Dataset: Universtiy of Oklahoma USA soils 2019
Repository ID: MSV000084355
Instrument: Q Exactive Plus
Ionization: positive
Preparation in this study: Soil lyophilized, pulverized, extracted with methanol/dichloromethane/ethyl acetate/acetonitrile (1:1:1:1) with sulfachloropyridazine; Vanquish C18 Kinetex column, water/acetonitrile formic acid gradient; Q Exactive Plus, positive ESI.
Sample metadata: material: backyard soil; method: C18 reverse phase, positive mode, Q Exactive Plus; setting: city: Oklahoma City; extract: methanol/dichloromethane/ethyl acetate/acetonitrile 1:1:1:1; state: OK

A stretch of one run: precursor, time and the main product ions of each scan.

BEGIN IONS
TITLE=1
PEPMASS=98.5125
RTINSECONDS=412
56.965 100
70.066 7
END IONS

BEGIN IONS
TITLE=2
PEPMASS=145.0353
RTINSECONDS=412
62.930 19
69.929 7
78.998 5
97.008 13
103.956 6
121.966 40
122.019 100
145.035 27
END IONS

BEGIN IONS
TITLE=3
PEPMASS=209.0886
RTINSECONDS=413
56.965 11
57.071 8
84.960 100
85.963 14
102.970 15
125.986 14
143.996 18
145.000 8
167.013 4
END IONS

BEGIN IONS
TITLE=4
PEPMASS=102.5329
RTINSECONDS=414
56.965 100
70.013 12
79.018 38
88.023 18
END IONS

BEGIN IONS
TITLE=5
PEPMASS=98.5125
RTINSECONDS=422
56.966 100
57.045 5
END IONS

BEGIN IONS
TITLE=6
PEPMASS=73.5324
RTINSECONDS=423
52.221 14
52.376 14
56.050 100
65.249 13
71.595 16
END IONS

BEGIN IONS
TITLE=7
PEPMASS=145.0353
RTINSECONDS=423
62.930 39
78.998 6
84.960 4
97.008 14
103.956 9
104.008 6
121.966 86
122.019 100
145.035 30
END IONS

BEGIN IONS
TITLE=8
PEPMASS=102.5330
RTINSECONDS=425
56.965 100
70.013 7
79.018 46
88.023 18
END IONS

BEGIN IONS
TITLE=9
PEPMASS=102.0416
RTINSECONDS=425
56.965 100
70.013 12
79.018 43
88.023 20
END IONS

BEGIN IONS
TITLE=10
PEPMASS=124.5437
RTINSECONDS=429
83.061 100
84.045 17
84.056 21
107.061 22
END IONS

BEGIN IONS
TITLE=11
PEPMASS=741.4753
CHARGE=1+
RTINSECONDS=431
69.034 15
83.011 3
111.042 14
127.037 12
155.068 14
171.063 13
183.099 2
199.094 16
215.089 9
243.120 6
271.151 6
287.147 8
331.174 3
375.197 6
391.194 2
463.251 6
479.244 4
741.475 100
END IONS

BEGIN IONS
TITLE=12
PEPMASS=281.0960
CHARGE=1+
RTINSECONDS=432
84.960 3
252.093 28
253.101 18
281.094 100
END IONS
